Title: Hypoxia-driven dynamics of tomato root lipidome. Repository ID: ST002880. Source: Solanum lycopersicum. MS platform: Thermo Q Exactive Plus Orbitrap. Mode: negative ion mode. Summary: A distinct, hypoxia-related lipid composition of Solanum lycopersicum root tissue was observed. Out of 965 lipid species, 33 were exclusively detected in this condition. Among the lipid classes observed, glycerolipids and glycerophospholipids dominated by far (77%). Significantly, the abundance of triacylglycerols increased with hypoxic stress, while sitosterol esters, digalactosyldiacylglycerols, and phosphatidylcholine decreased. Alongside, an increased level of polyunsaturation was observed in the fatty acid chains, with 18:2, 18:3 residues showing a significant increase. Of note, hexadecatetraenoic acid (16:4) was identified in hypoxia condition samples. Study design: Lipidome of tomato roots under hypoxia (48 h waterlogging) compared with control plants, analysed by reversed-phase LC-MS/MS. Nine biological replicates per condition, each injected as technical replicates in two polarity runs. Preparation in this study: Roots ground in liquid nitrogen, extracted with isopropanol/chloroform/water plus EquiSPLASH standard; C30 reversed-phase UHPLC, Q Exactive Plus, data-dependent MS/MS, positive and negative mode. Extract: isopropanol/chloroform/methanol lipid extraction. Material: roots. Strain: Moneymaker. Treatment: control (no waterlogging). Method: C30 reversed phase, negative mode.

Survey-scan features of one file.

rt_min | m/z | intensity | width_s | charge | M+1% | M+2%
1.04 | 364.1772 | 2.3e5 | 13 | - | - | -
1.04 | 156.0657 | 2.0e5 | 6 | - | - | -
1.04 | 341.1609 | 1.8e5 | 16 | - | - | -
1.04 | 287.1867 | 1.8e5 | 14 | - | - | -
1.04 | 287.0024 | 1.8e5 | 8 | - | - | -
1.04 | 197.1177 | 1.7e5 | 13 | - | - | -
1.04 | 167.0705 | 1.6e5 | 6 | - | - | -
1.04 | 333.1918 | 1.4e5 | 10 | - | - | -
1.07 | 271.0283 | 4.5e5 | 9 | - | - | -
1.07 | 152.0343 | 3.6e5 | 9 | - | - | -
1.07 | 251.0174 | 3.3e5 | 6 | - | - | -
1.07 | 325.1660 | 2.9e5 | 16 | - | - | -
1.07 | 316.0258 | 2.9e5 | 8 | - | - | -
1.07 | 359.2553 | 2.7e5 | 6 | - | - | -
1.07 | 135.0287 | 2.2e5 | 10 | - | - | -
1.07 | 269.1761 | 2.1e5 | 18 | - | - | -
1.07 | 273.0440 | 2.0e5 | 9 | - | - | -
1.07 | 195.1021 | 1.7e5 | 9 | - | - | -
1.07 | 412.9667 | 1.6e5 | 6 | - | - | -
1.07 | 251.1289 | 1.3e5 | 8 | - | - | -
1.07 | 272.0361 | 1.2e5 | 6 | - | - | -
1.07 | 167.0606 | 1.1e5 | 6 | - | - | -
1.07 | 197.1541 | 1.0e5 | 8 | - | - | -
1.10 | 185.1176 | 5.0e5 | 13 | - | - | -
1.10 | 146.9225 | 2.9e5 | 8 | - | - | -
1.10 | 113.0232 | 2.5e5 | 18 | - | - | -
1.10 | 269.1315 | 2.0e5 | 6 | - | - | -
1.10 | 259.1917 | 1.3e5 | 11 | - | - | -
1.12 | 346.2028 | 2.0e5 | 11 | - | - | -
1.12 | 491.1929 | 1.5e5 | 8 | - | - | -
1.12 | 385.2236 | 1.0e5 | 8 | - | - | -
1.15 | 299.1502 | 5.1e5 | 18 | 1 | 19 | -
1.15 | 345.1559 | 4.2e5 | 22 | - | - | -
1.15 | 326.2057 | 4.0e5 | 11 | - | - | -
1.15 | 315.1816 | 3.6e5 | 14 | - | - | -
1.15 | 337.1275 | 3.6e5 | 8 | - | - | -
1.15 | 152.0707 | 3.5e5 | 6 | - | - | -
1.15 | 382.1483 | 3.4e5 | 6 | - | - | -
1.15 | 421.2084 | 3.3e5 | 8 | - | - | -
1.15 | 314.1611 | 3.2e5 | 6 | - | - | -
1.15 | 296.1504 | 3.2e5 | 11 | - | - | -
1.15 | 268.1558 | 3.1e5 | 8 | - | - | -
1.15 | 311.1868 | 3.0e5 | 14 | - | - | -
1.15 | 209.1542 | 2.7e5 | 11 | - | - | -
1.15 | 307.0802 | 2.7e5 | 6 | - | - | -
1.15 | 423.1643 | 2.4e5 | 8 | - | - | -
1.15 | 213.1491 | 2.3e5 | 10 | - | - | -
1.15 | 381.1535 | 2.0e5 | 14 | - | - | -
1.15 | 329.1973 | 1.8e5 | 14 | - | - | -
1.15 | 177.0913 | 1.8e5 | 8 | - | - | -
1.15 | 277.1446 | 1.6e5 | 10 | - | - | -
1.15 | 413.1433 | 1.1e5 | 6 | - | - | -
1.15 | 319.1763 | 1.0e5 | 8 | - | - | -
1.17 | 207.1386 | 4.6e5 | 8 | - | - | -
1.17 | 257.1759 | 4.0e5 | 8 | - | - | -
1.17 | 435.2238 | 3.0e5 | 5 | - | - | -
1.17 | 211.1335 | 2.7e5 | 21 | - | - | -
1.17 | 392.0936 | 2.6e5 | 6 | - | - | -
1.17 | 377.1376 | 2.6e5 | 5 | - | - | -
1.17 | 318.1923 | 2.5e5 | 8 | - | - | -
1.17 | 795.2754 | 2.3e5 | 6 | - | - | -
1.17 | 224.0925 | 2.2e5 | 5 | - | - | -
1.17 | 285.2073 | 2.1e5 | 10 | - | - | -
1.17 | 367.0855 | 2.1e5 | 13 | - | - | -
1.17 | 281.1760 | 1.9e5 | 16 | - | - | -
1.17 | 283.1917 | 1.7e5 | 11 | - | - | -
1.17 | 287.2230 | 1.6e5 | 11 | - | - | -
1.17 | 259.1103 | 1.2e5 | 10 | - | - | -
1.17 | 235.1338 | 1.1e5 | 11 | - | - | -
1.17 | 351.2179 | 1.1e5 | 11 | - | - | -
1.17 | 161.0446 | 9.9e4 | 16 | - | - | -
1.17 | 180.0658 | 9.7e4 | 6 | - | - | -
1.17 | 227.1651 | 9.0e4 | 10 | - | - | -
1.17 | 299.2233 | 8.5e4 | 14 | - | - | -
1.17 | 341.2336 | 7.8e4 | 6 | - | - | -
1.17 | 119.0337 | 6.1e4 | 34 | - | - | -
1.20 | 201.1490 | 4.3e5 | 11 | - | - | -
1.20 | 331.1496 | 3.8e5 | 6 | - | - | -
1.20 | 293.1625 | 2.3e5 | 11 | - | - | -
1.20 | 397.1484 | 2.2e5 | 14 | - | - | -
1.20 | 293.3424 | 2.1e5 | 10 | - | - | -
1.20 | 395.2439 | 1.3e5 | 10 | - | - | -
1.20 | 355.2130 | 1.2e5 | 16 | - | - | -
1.20 | 239.1651 | 1.2e5 | 38 | - | - | -
1.20 | 428.0699 | 1.1e5 | 13 | - | - | -
1.20 | 319.1319 | 1.1e5 | 8 | - | - | -
1.20 | 412.0840 | 8.2e4 | 11 | - | - | -
1.20 | 112.9977 | 8.1e4 | 32 | - | - | -
1.23 | 122.8970 | 5.0e5 | 8 | - | - | -
1.23 | 165.8364 | 4.8e5 | 10 | - | - | -
1.23 | 194.0816 | 4.6e5 | 13 | - | - | -
1.23 | 319.8172 | 3.9e5 | 6 | - | - | -
1.23 | 321.8142 | 3.3e5 | 10 | - | - | -
1.23 | 153.8675 | 2.7e5 | 5 | - | - | -
1.23 | 207.8363 | 2.6e5 | 11 | - | - | -
1.23 | 333.1359 | 2.5e5 | 8 | - | - | -
1.23 | 225.1493 | 2.3e5 | 16 | - | - | -
1.23 | 271.1916 | 2.0e5 | 16 | - | - | -
1.23 | 167.8334 | 1.8e5 | 5 | - | - | -
1.23 | 155.8646 | 1.8e5 | 8 | - | - | -
